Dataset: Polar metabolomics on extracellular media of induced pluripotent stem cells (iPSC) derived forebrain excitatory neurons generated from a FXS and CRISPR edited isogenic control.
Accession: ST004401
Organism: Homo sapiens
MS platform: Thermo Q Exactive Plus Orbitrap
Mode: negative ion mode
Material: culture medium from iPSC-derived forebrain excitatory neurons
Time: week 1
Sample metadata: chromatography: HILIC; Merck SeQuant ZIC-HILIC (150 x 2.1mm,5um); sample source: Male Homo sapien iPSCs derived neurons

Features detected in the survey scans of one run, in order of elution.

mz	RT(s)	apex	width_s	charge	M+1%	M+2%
389.120	300	9.3e4	11	1	11	-
186.092	300	9.1e4	11	-	-	-
146.060	300	8.4e4	17	-	-	-
135.044	300	8.0e4	37	-	-	-
132.867	300	6.9e4	16	-	-	-
166.017	300	6.9e4	92	-	-	-
353.115	300	6.6e4	24	-	-	-
205.061	300	6.2e4	9	-	-	-
513.186	300	5.8e4	16	1	28	-
550.150	300	5.2e4	13	-	-	-
136.076	300	5.0e4	6	-	-	-
312.172	300	4.8e4	19	-	-	-
281.036	300	3.8e4	6	-	-	-
235.134	300	3.4e4	26	-	-	-
285.135	300	3.1e4	13	-	-	-
313.130	300	3.1e4	26	-	-	-
277.185	300	2.9e4	13	-	-	-
416.098	300	1.2e5	24	-	-	-
401.133	300	6.0e4	13	1	13	-
386.074	300	3.8e4	11	-	-	-
451.134	300	3.1e4	13	-	-	-
352.136	302	2.2e5	17	-	-	-
538.194	302	1.9e5	15	-	-	-
118.065	302	1.0e5	17	-	-	-
222.030	302	9.3e4	15	-	-	-
100.932	302	7.1e4	17	-	-	-
369.131	302	5.4e4	21	-	-	-
123.901	302	5.3e4	13	-	-	-
339.145	302	5.0e4	10	-	-	-
253.145	302	4.5e4	14	-	-	-
143.070	302	4.3e4	7	-	-	-
356.160	302	4.3e4	33	-	-	-
516.200	302	4.2e4	14	-	-	-
238.040	302	4.1e4	14	-	-	-
562.222	302	3.8e4	16	-	-	-
197.092	302	3.5e4	7	-	-	-
231.052	302	2.9e4	4	-	-	-
164.003	303	2.0e5	14	-	-	-
164.093	303	1.6e5	7	-	-	-
152.001	303	1.3e5	32	-	-	-
266.119	303	1.2e5	17	-	-	-
136.990	303	6.3e4	19	-	-	-
230.093	303	5.6e4	11	-	-	-
133.991	303	5.4e4	17	-	-	-
163.039	303	5.3e4	19	-	-	-
271.119	303	4.9e4	19	-	-	-
311.114	303	4.5e4	20	-	-	-
119.049	303	4.5e4	6	-	-	-
457.271	303	4.5e4	25	-	-	-
222.062	303	4.4e4	7	-	-	-
156.066	303	4.3e4	7	-	-	-
248.054	303	4.2e4	6	-	-	-
208.934	303	3.8e4	7	-	-	-
245.104	303	3.6e4	9	-	-	-
96.968	303	3.5e4	6	-	-	-
295.082	303	3.0e4	14	-	-	-
162.055	304	1.3e5	30	-	-	-
164.139	304	1.3e5	7	-	-	-
391.126	304	1.2e5	21	-	-	-
202.108	304	1.2e5	17	-	-	-
140.071	304	8.3e4	27	-	-	-
94.037	304	5.4e4	13	-	-	-
236.105	304	4.7e4	29	-	-	-
103.039	304	4.2e4	7	-	-	-
135.050	304	3.8e4	14	-	-	-
186.041	304	3.7e4	6	-	-	-
339.039	304	3.4e4	20	-	-	-
214.109	306	7.1e4	13	-	-	-
267.066	306	7.1e4	17	-	-	-
108.044	306	5.9e4	44	-	-	-
185.154	306	4.0e4	6	-	-	-
338.037	306	1.9e5	25	-	-	-
515.107	306	6.5e4	14	1	27	-
192.066	307	2.4e5	26	-	-	-
115.014	307	8.6e4	27	-	-	-
115.050	307	7.9e4	39	-	-	-
154.946	307	7.5e4	16	-	-	-
192.077	307	5.3e4	29	-	-	-
174.041	307	5.2e4	16	-	-	-
137.071	307	4.8e4	9	-	-	-
96.044	307	4.6e4	7	-	-	-
151.039	307	4.6e4	33	-	-	-
179.093	307	4.1e4	6	-	-	-
355.136	307	4.1e4	14	1	13	-
398.088	307	8.9e4	6	-	-	-
135.970	309	1.2e5	169	-	-	-
115.003	309	8.0e4	36	-	-	-
165.091	309	7.9e4	101	-	-	-
136.014	309	6.1e4	29	-	-	-
211.097	309	6.0e4	33	-	-	-
178.050	309	5.2e4	24	-	-	-
223.109	309	4.1e4	4	-	-	-
310.108	309	3.6e4	16	-	-	-
241.108	309	3.4e4	4	-	-	-
267.123	309	3.2e4	13	-	-	-
457.098	309	3.2e4	30	1	20	-
219.088	310	6.9e4	30	-	-	-
123.066	310	6.7e4	10	-	-	-
165.018	310	6.2e4	25	-	-	-
134.054	310	5.7e4	29	-	-	-
189.089	310	5.6e4	20	-	-	-
122.054	310	5.5e4	24	-	-	-
137.054	310	5.4e4	22	-	-	-
216.052	310	5.0e4	22	-	-	-
126.019	310	4.7e4	34	-	-	-
141.030	310	4.6e4	33	-	-	-
175.025	310	4.5e4	9	-	-	-
107.060	310	3.9e4	16	-	-	-
117.020	312	1.4e5	13	-	-	-
187.073	312	8.2e4	29	-	-	-
121.059	312	6.4e4	14	-	-	-
199.081	312	6.0e4	14	-	-	-
181.051	312	5.4e4	11	-	-	-
186.067	312	5.2e4	6	-	-	-
281.151	312	5.1e4	55	-	-	-
194.905	312	5.1e4	22	-	-	-
170.071	312	4.9e4	10	-	-	-
208.062	312	4.8e4	9	-	-	-
188.082	312	4.6e4	10	-	-	-
206.068	312	4.3e4	7	-	-	-
174.030	312	4.2e4	7	-	-	-
215.105	312	3.9e4	9	-	-	-
198.042	312	3.9e4	6	-	-	-
148.070	312	3.8e4	6	-	-	-
262.055	312	3.3e4	4	-	-	-
172.097	313	8.9e4	24	-	-	-
310.029	313	4.0e4	14	-	-	-
170.081	313	3.8e4	6	-	-	-
172.957	314	1.5e5	29	-	-	-
143.035	314	1.1e5	36	-	-	-
79.029	314	8.4e4	26	-	-	-
97.003	314	7.6e4	24	-	-	-
350.028	314	7.3e4	13	1	10	-
116.034	314	6.1e4	37	-	-	-
71.012	314	5.9e4	27	-	-	-
215.068	314	5.5e4	12	-	-	-
106.036	314	5.5e4	13	-	-	-
187.098	314	5.1e4	19	-	-	-
168.077	314	4.0e4	6	-	-	-
401.079	314	3.2e4	14	-	-	-
248.150	314	2.9e4	19	-	-	-
112.050	316	5.0e4	36	-	-	-
125.071	316	3.2e4	6	-	-	-
83.032	316	3.0e4	6	-	-	-
100.984	317	7.8e4	37	-	-	-
168.049	317	6.1e4	36	-	-	-
146.024	319	9.3e4	210	-	-	-
206.046	319	7.8e4	20	-	-	-
131.060	319	7.1e4	22	-	-	-
119.043	319	6.9e4	34	-	-	-
190.062	319	6.7e4	34	-	-	-
113.023	319	5.6e4	33	-	-	-
126.030	319	5.3e4	23	-	-	-
143.070	319	5.0e4	32	-	-	-
122.966	319	4.9e4	13	-	-	-
205.092	319	4.8e4	7	-	-	-
149.071	319	4.6e4	20	-	-	-
192.041	319	4.5e4	7	-	-	-
110.071	319	4.0e4	12	-	-	-
96.968	319	3.5e4	14	-	-	-
162.959	320	8.5e4	14	-	-	-
228.932	320	5.2e4	11	-	-	-
171.030	320	3.4e4	7	-	-	-
317.148	320	5.7e4	9	1	14	-
91.027	322	1.3e5	17	-	-	-
90.970	322	1.1e5	65	-	-	-
100.003	322	6.5e4	34	-	-	-
171.102	322	6.0e4	32	-	-	-
117.020	323	1.6e5	10	-	-	-
89.026	323	1.1e5	10	-	-	-
94.040	323	9.3e4	39	-	-	-
137.046	323	8.5e4	19	-	-	-
123.030	323	6.9e4	27	-	-	-
283.164	323	5.5e4	6	-	-	-
106.044	323	5.3e4	10	-	-	-
125.071	323	5.3e4	7	-	-	-
84.044	323	5.0e4	9	-	-	-
168.041	323	4.8e4	7	-	-	-
93.045	323	4.6e4	13	-	-	-
96.044	323	4.3e4	13	-	-	-
72.992	323	4.0e4	9	-	-	-
109.003	323	3.6e4	7	-	-	-
124.059	323	3.3e4	7	-	-	-
211.082	323	2.9e4	13	-	-	-
251.032	323	3.2e4	9	-	-	-
215.064	325	1.4e5	7	-	-	-
103.039	325	5.7e4	14	-	-	-
166.017	325	5.6e4	14	-	-	-
74.992	325	4.8e4	26	-	-	-
219.077	326	5.6e4	12	-	-	-
188.077	326	4.6e4	7	-	-	-
135.050	326	3.6e4	9	-	-	-
96.968	326	3.6e4	6	-	-	-
468.129	327	8.9e4	4	-	-	-
220.101	327	4.8e4	3	-	-	-
398.088	327	4.5e4	4	-	-	-
123.901	327	4.5e4	10	-	-	-
157.086	327	4.0e4	23	-	-	-
222.077	329	1.4e5	34	-	-	-
130.091	329	8.0e4	7	-	-	-
